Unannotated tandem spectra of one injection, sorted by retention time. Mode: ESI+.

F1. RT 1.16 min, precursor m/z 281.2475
#Peak m/z	INTENSITY
55.0544	0.615
57.0700	0.290
67.0543	0.356
69.0699	1.000
81.0698	0.691
83.0854	0.896
93.0699	0.296
95.0854	0.735
97.1010	0.780
107.0855	0.257
109.1010	0.463
111.1167	0.279
119.0852	0.272
120.0805	0.553
133.1008	0.358
147.1166	0.253
245.2256	0.475
263.2366	0.575

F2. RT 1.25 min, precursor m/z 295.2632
#Peak m/z	INTENSITY
55.0545	0.422
57.0701	0.308
67.0543	0.571
69.0699	1.000
81.0698	0.861
83.0855	0.615
93.0697	0.325
95.0854	0.709
97.1011	0.612
107.0856	0.287
109.1012	0.499
119.0853	0.286
120.0807	0.342
123.1168	0.290
133.1009	0.254
245.2262	0.792
263.2369	0.985
295.2630	0.342

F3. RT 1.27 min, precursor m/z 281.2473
#Peak m/z	INTENSITY
55.0545	0.657
57.0700	0.399
67.0542	0.400
69.0699	1.000
71.0854	0.238
81.0698	0.677
83.0854	0.777
91.0542	0.226
95.0854	0.655
97.1011	0.720
105.0696	0.239
109.1011	0.422
111.1166	0.411
119.0852	0.259
120.0806	0.643
121.1006	0.234
245.2261	0.561
263.2365	0.548

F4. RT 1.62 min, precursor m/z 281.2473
#Peak m/z	INTENSITY
55.0544	0.370
57.0700	0.228
67.0543	0.271
69.0699	0.644
81.0698	0.399
83.0854	0.460
93.0697	0.165
95.0854	0.422
97.1010	0.465
109.1010	0.228
111.1167	0.228
119.0853	0.159
120.0806	1.000
121.1010	0.145
133.1007	0.176
147.1166	0.167
245.2260	0.338
263.2366	0.365

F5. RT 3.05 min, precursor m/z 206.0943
#Peak m/z	INTENSITY
74.0235	0.014
118.0651	0.071
118.0730	0.015
119.0682	0.170
131.0682	0.018
132.0806	0.018
133.0839	0.058
143.0682	0.024
144.0775	0.027
145.0837	0.164
146.0596	0.184
147.0630	0.683
160.0947	0.077
171.0631	0.059
188.0702	0.035
189.0734	1.000

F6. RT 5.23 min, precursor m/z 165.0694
#Peak m/z	INTENSITY
67.0541	0.111
79.0540	0.060
81.0698	0.101
91.0540	0.097
93.0698	0.056
95.0497	0.053
95.0853	0.090
97.9952	0.048
100.8840	0.051
105.0697	0.122
119.0850	0.122
120.0811	0.049
137.0953	0.059
147.1168	0.161
165.0694	1.000

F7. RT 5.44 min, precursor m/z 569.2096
#Peak m/z	INTENSITY
52.0282	0.035
59.9150	0.043
134.0762	0.048
195.9974	0.043
239.9608	0.060
489.1615	0.058
500.1560	0.055
515.1919	0.074
533.1893	0.107
551.1984	0.112
569.2098	1.000

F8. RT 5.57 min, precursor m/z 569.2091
#Peak m/z	INTENSITY
59.9262	0.047
109.1025	0.050
450.9521	0.081
533.1896	0.137
551.1984	0.204
569.2127	1.000

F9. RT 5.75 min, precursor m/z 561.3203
#Peak m/z	INTENSITY
81.0697	0.140
93.0694	0.086
95.0854	0.103
126.0214	0.502
159.1168	0.115
199.1470	0.153
208.0638	0.121
209.1316	0.225
227.1425	0.156
319.2421	0.203
337.2502	0.368
462.2661	0.512
480.2721	0.100
498.2866	0.092
508.2705	0.090
526.2831	0.266
544.2944	0.719
561.3152	1.000

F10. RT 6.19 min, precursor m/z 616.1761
#Peak m/z	INTENSITY
130.1102	0.015
288.1607	0.017
332.1743	0.019
369.7822	0.017
483.1305	0.021
493.2906	0.018
497.1418	0.072
498.1483	0.225
557.1620	0.414
591.0924	0.019
616.1755	1.000

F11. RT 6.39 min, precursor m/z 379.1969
#Peak m/z	INTENSITY
67.0541	0.089
71.0127	0.088
79.0542	0.079
85.1009	0.095
91.0542	0.157
93.0699	0.120
95.0850	0.091
99.0799	0.080
105.0696	0.163
107.0853	0.112
113.0958	0.091
119.0160	0.146
135.0805	0.076
141.1693	0.062
168.0140	0.062
233.8635	0.067
361.1826	0.068
379.1960	1.000

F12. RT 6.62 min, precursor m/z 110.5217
#Peak m/z	INTENSITY
57.9349	0.013
72.9369	0.032
77.9986	0.222
78.9987	0.066
87.0039	0.972
88.0040	1.000
90.9475	0.021
96.0091	0.071
97.0093	0.422
106.0147	0.019
108.9580	0.015

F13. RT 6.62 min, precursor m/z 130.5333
#Peak m/z	INTENSITY
72.9369	0.016
74.0235	0.013
77.9985	0.120
84.0442	0.016
85.0066	0.025
87.0038	1.000
88.0041	0.014
93.0039	0.014
96.0091	0.082
97.0093	0.016
99.0134	0.012
101.0197	0.013
113.9634	0.154

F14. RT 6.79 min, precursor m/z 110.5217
#Peak m/z	INTENSITY
57.9350	0.017
72.9370	0.025
77.9986	0.193
78.9987	0.057
87.0039	0.846
88.0041	1.000
90.9475	0.012
96.0091	0.053
97.0094	0.387
106.0146	0.018
108.9581	0.014

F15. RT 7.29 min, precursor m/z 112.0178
#Peak m/z	INTENSITY
56.0497	0.011
59.9303	0.026
70.0650	0.013
78.9983	0.015
79.9964	0.042
83.0854	0.023
88.0041	0.076
88.0088	0.015
89.0017	1.000
95.0019	0.015
97.0093	0.033
98.0070	0.464
100.0110	0.021
101.0108	0.015
103.0173	0.011
107.0122	0.027

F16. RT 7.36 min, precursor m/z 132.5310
#Peak m/z	INTENSITY
59.9302	0.013
69.0698	0.025
79.9963	0.055
86.0962	0.764
87.0995	0.069
88.0040	0.132
88.0214	0.083
89.0017	1.000
97.0093	0.080
98.0070	0.763
100.0139	0.042
101.0107	0.051
105.0697	0.021
107.0122	0.038
112.0172	0.011
115.9638	0.020
117.9592	0.151
118.9672	0.057

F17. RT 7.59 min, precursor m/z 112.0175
#Peak m/z	INTENSITY
55.0544	0.010
56.0496	0.015
59.8946	0.010
59.9304	0.017
79.9965	0.066
83.0853	0.021
88.0039	0.086
89.0017	1.000
95.0019	0.017
97.0094	0.030
98.0070	0.504
103.9418	0.011
107.0124	0.019

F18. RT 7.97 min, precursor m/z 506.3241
#Peak m/z	INTENSITY
62.0601	0.902
67.0541	0.560
69.0696	0.327
81.0698	0.639
86.0962	0.979
87.1226	0.251
93.0699	0.361
95.0854	0.626
104.1067	1.000
124.9995	0.511
137.8902	0.263
184.0743	0.442
365.3039	0.980
488.3136	0.991

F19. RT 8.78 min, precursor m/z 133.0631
#Peak m/z	INTENSITY
65.0259	0.129
79.9962	0.037
86.0962	0.042
87.0995	0.262
88.0213	0.194
89.0017	1.000
90.0004	0.285
91.0542	0.044
92.0368	0.085
98.0070	0.601
99.0056	0.182
101.0103	0.042
105.0445	0.038
105.0696	0.116
106.0521	0.066
117.9593	0.139
118.9671	0.038
133.0633	0.570

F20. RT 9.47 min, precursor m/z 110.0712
#Peak m/z	INTENSITY
54.0340	0.133
56.0497	0.045
57.0451	0.009
67.0291	0.067
67.0542	0.018
68.0132	0.024
68.0494	0.172
69.0209	0.015
69.0447	0.733
81.0445	0.370
82.0524	0.020
82.0650	0.029
83.0601	0.112
87.0041	0.040
93.0448	0.048
95.0601	0.053
110.0714	1.000

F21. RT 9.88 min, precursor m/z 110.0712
#Peak m/z	INTENSITY
54.0340	0.155
56.0496	0.050
67.0291	0.082
67.0539	0.021
68.0131	0.045
68.0173	0.012
68.0495	0.193
68.0575	0.034
69.0446	0.909
81.0445	0.445
82.0524	0.024
82.0648	0.025
83.0602	0.095
87.0037	0.018
93.0444	0.050
95.0601	0.071
110.0715	1.000

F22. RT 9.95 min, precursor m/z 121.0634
#Peak m/z	INTENSITY
54.0338	0.012
79.0540	0.021
80.0242	0.012
80.0368	0.031
80.0493	0.012
81.0445	1.000
91.0542	0.015
93.0697	0.043
94.0525	0.015
95.0603	0.013
106.0399	0.029
121.0633	0.637

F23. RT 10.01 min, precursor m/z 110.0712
#Peak m/z	INTENSITY
54.0340	0.158
56.0496	0.043
67.0290	0.082
67.0544	0.016
68.0131	0.040
68.0494	0.243
69.0209	0.020
69.0446	1.000
81.0445	0.420
81.0693	0.015
82.0524	0.034
82.0649	0.032
82.0730	0.018
83.0602	0.117
93.0446	0.047
95.0602	0.017
110.0716	0.720

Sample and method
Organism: Mus musculus
Acquired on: Q Exactive
Dataset: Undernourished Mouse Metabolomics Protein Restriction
